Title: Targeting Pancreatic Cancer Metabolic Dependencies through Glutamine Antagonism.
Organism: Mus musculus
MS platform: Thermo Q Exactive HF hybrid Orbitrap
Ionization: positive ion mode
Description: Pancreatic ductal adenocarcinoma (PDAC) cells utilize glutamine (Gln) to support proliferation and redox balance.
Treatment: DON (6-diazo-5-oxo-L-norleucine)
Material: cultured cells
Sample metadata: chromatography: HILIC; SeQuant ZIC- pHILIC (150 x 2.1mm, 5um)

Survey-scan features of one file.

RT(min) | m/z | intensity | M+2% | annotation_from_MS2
6.84 | 176.113 | 2.5e7 | - |
6.84 | 129.105 | 1.8e7 | - |
6.84 | 111.081 | 1.4e6 | - |
6.84 | 128.101 | 9.9e5 | - |
6.92 | 302.124 | 9.2e5 | - |
6.94 | 312.151 | 6.6e5 | - |
6.94 | 137.017 | 5.1e5 | - |
6.98 | 138.043 | 2.3e6 | - |
6.98 | 110.035 | 3.3e5 | - |
7.00 | 137.046 | 1.5e8 | - |
7.00 | 159.027 | 3.2e6 | - |
7.00 | 114.055 | 5.7e5 | - |
7.00 | 119.035 | 3.0e5 | - |
7.06 | 137.075 | 4.6e5 | - |
7.13 | 139.098 | 1.3e6 | - |
7.15 | 168.069 | 3.2e5 | - |
7.26 | 188.128 | 4.8e5 | - |
7.31 | 139.098 | 3.3e6 | - |
7.37 | 133.105 | 2.3e6 | - |
7.37 | 87.100 | 6.7e5 | - |
7.39 | 209.092 | 5.5e5 | - |
7.39 | 138.116 | 4.2e5 | - |
7.53 | 204.123 | 3.4e6 | - |
7.59 | 291.069 | 3.3e6 | 1 |
7.59 | 307.043 | 6.8e5 | - |
7.61 | 110.035 | 3.2e5 | - |
7.70 | 137.046 | 1.2e8 | - |
7.70 | 269.087 | 1.3e7 | - |
7.70 | 130.050 | 1.2e7 | - |
7.70 | 138.043 | 1.8e6 | - |
7.70 | 84.045 | 1.7e6 | - |
7.70 | 110.035 | 4.2e5 | - |
7.73 | 559.149 | 1.1e6 | 5 | C20H24N8NaO10+
7.73 | 537.167 | 6.9e5 | - |
7.77 | 137.075 | 3.9e5 | - |
7.82 | 132.102 | 3.7e7 | - |
7.82 | 86.097 | 2.1e7 | - |
7.82 | 139.119 | 1.9e7 | - |
7.82 | 138.115 | 4.2e5 | - |
7.82 | 69.071 | 3.3e5 | - |
7.84 | 92.111 | 1.1e7 | - |
7.86 | 118.086 | 3.7e6 | - |
7.97 | 92.037 | 3.9e5 | - |
8.09 | 168.069 | 3.3e5 | - |
8.11 | 150.058 | 1.9e7 | 4 | Methionine, C5H11NO2S [M+H]+
8.11 | 138.048 | 9.9e6 | - |
8.11 | 133.032 | 7.7e6 | 3 |
8.11 | 104.053 | 2.0e6 | 3 |
8.11 | 158.068 | 1.1e6 | - |
8.11 | 88.076 | 4.9e5 | - |
8.13 | 156.072 | 2.7e7 | - |
8.13 | 188.070 | 5.6e6 | - |
8.13 | 213.098 | 5.4e6 | - |
8.13 | 205.097 | 3.4e6 | - | C11H13N2O2+
8.13 | 109.064 | 2.8e6 | - |
8.13 | 155.069 | 1.1e6 | - |
8.13 | 107.066 | 3.2e5 | - |
8.13 | 140.044 | 3.1e5 | - |
8.31 | 213.098 | 5.0e6 | - |
8.31 | 139.050 | 6.8e5 | - |
8.41 | 261.144 | 6.9e5 | - |
8.44 | 244.092 | 5.3e5 | - |
8.46 | 213.098 | 4.8e6 | - |
8.46 | 112.051 | 2.7e6 | - |
8.50 | 157.061 | 1.3e6 | - |
8.50 | 114.092 | 4.3e5 | - |
8.52 | 116.071 | 4.1e5 | - |
8.55 | 144.065 | 2.7e6 | - |
8.55 | 98.060 | 1.7e6 | - |
8.59 | 213.098 | 4.8e6 | - |
8.59 | 250.051 | 1.0e6 | - |
8.68 | 234.077 | 6.2e6 | 3 |
8.68 | 187.108 | 1.0e6 | - |
8.70 | 174.038 | 2.0e6 | - |
8.72 | 152.057 | 1.3e7 | - |
8.72 | 213.098 | 4.9e6 | - |
8.76 | 104.071 | 5.4e5 | - |
8.86 | 217.082 | 3.8e5 | - |
8.86 | 166.072 | 3.6e5 | - |
8.88 | 257.074 | 7.8e6 | - |
8.88 | 103.051 | 2.3e6 | 1 |
8.88 | 235.092 | 1.3e6 | - |
8.88 | 273.048 | 1.3e6 | 4 |
8.88 | 468.161 | 7.5e5 | 4 |
8.93 | 352.170 | 1.2e6 | - |
8.93 | 358.184 | 3.1e5 | - |
8.95 | 212.095 | 7.1e7 | 5 | C7H18NO4S+
9.00 | 118.086 | 2.9e7 | - |
9.00 | 72.081 | 1.4e7 | - |
9.00 | 124.100 | 1.2e7 | - |
9.00 | 77.092 | 6.1e6 | - |
9.09 | 284.098 | 3.7e6 | - |
9.09 | 306.080 | 1.7e6 | - | C10H13N5NaO5+
9.09 | 116.093 | 3.5e5 | - |
9.09 | 322.054 | 3.2e5 | - |
9.11 | 310.175 | 5.3e5 | - |
9.11 | 121.986 | 3.6e5 | - |
9.15 | 116.047 | 7.4e5 | - |
9.18 | 116.048 | 1.2e6 | - |
9.18 | 116.116 | 3.5e5 | - |
9.18 | 78.070 | 3.0e5 | - |
9.18 | 78.083 | 3.0e5 | - |
9.20 | 121.081 | 1.3e6 | - |
9.20 | 121.988 | 4.9e5 | - |
9.20 | 116.025 | 4.4e5 | - |
9.20 | 78.061 | 3.1e5 | - |
9.20 | 116.092 | 3.1e5 | - |
9.22 | 117.068 | 1.1e6 | - |
9.22 | 198.089 | 6.1e5 | - |
9.22 | 121.087 | 3.0e5 | - |
9.24 | 116.071 | 3.6e8 | - |
9.24 | 122.084 | 6.3e7 | - |
9.24 | 70.066 | 3.2e7 | - |
9.24 | 75.076 | 4.7e6 | - |
9.24 | 78.084 | 3.5e5 | - |
9.27 | 327.157 | 6.2e5 | 7 |
9.27 | 78.061 | 4.0e5 | - |
9.27 | 78.072 | 3.3e5 | - |
9.29 | 116.093 | 1.4e6 | - |
9.29 | 121.988 | 5.0e5 | - |
9.29 | 116.116 | 4.7e5 | - |
9.29 | 78.084 | 3.7e5 | - |
9.31 | 130.132 | 8.7e5 | - |
9.31 | 121.967 | 3.9e5 | - |
9.31 | 130.212 | 2.9e5 | - |
9.33 | 130.131 | 5.2e5 | - |
9.33 | 78.061 | 3.6e5 | - |
9.33 | 78.084 | 3.6e5 | - |
9.33 | 116.049 | 3.5e5 | - |
9.33 | 115.775 | 3.2e5 | - |
9.35 | 130.186 | 7.9e5 | - |
9.35 | 121.989 | 4.7e5 | - |
9.37 | 130.105 | 3.1e5 | - |
9.41 | 130.159 | 2.5e8 | - |
9.41 | 131.156 | 6.4e5 | - |
9.41 | 121.986 | 3.6e5 | - |
9.48 | 130.213 | 3.1e5 | - |
9.52 | 130.132 | 8.0e5 | - |
9.52 | 130.187 | 4.0e5 | - |
9.55 | 91.055 | 8.7e5 | - |
9.57 | 182.081 | 1.9e7 | - | C9H12NO3+
9.57 | 136.076 | 7.0e6 | - |
9.57 | 145.099 | 3.7e6 | - |
9.57 | 130.068 | 6.9e5 | - |
9.57 | 127.076 | 6.8e5 | - |
9.57 | 95.050 | 3.5e5 | - |
9.59 | 192.108 | 1.3e7 | - |
9.59 | 165.054 | 5.5e6 | - |
9.59 | 174.085 | 3.2e6 | - |
9.59 | 123.044 | 2.5e6 | - |
9.59 | 119.049 | 1.3e6 | - | C8H7O+
9.59 | 147.044 | 9.6e5 | - |
9.59 | 130.186 | 8.1e5 | - |
9.59 | 156.074 | 4.6e5 | - |
9.59 | 134.081 | 3.9e5 | - |
9.59 | 121.987 | 3.2e5 | - |
9.61 | 213.098 | 4.9e6 | - |
9.61 | 191.105 | 4.2e5 | - |
9.63 | 130.185 | 3.0e5 | - |
9.65 | 146.081 | 4.7e5 | - |
9.67 | 144.982 | 5.5e6 | - |
9.72 | 162.112 | 8.9e6 | - | C7H16NO3+
9.74 | 146.117 | 6.0e6 | - |
9.74 | 130.186 | 3.3e5 | - |
9.80 | 445.163 | 6.0e5 | - |
9.80 | 282.119 | 4.7e5 | - |
9.82 | 247.128 | 5.5e5 | - |
9.82 | 130.186 | 3.3e5 | - |
9.90 | 173.092 | 2.1e6 | - |
9.93 | 250.050 | 1.5e6 | - |
9.93 | 244.129 | 3.5e5 | 5 |
9.97 | 234.077 | 9.8e6 | - |
9.99 | 385.128 | 1.2e6 | - |
9.99 | 344.090 | 4.2e5 | 4 |
10.01 | 203.052 | 1.1e6 | - |
10.03 | 235.080 | 5.7e5 | - |
10.07 | 104.071 | 5.4e5 | - |
10.09 | 247.057 | 3.1e5 | - |
10.12 | 213.098 | 4.0e6 | - |
10.14 | 166.053 | 9.1e6 | 3 |
10.14 | 188.035 | 1.9e6 | 2 |
10.14 | 149.027 | 1.2e6 | 2 |
10.17 | 146.980 | 2.5e6 | - |
10.17 | 203.102 | 3.3e5 | - |
10.21 | 406.131 | 5.2e5 | - |
10.25 | 201.016 | 3.3e5 | - |
10.30 | 147.022 | 3.9e5 | - |
10.34 | 114.092 | 4.2e5 | - |
10.37 | 205.068 | 9.6e6 | 1 |
10.41 | 185.165 | 3.2e5 | - |
10.46 | 338.341 | 5.0e5 | - |
10.48 | 183.086 | 6.6e5 | - |
10.53 | 213.098 | 5.6e6 | 4 |
10.53 | 214.090 | 3.3e6 | - |
10.61 | 274.091 | 6.0e5 | - |
10.61 | 310.112 | 5.9e5 | - |
10.61 | 292.102 | 3.6e5 | - |
10.76 | 86.097 | 4.8e5 | - |
10.79 | 336.086 | 3.2e6 | 3 |
10.79 | 361.086 | 6.4e5 | - |
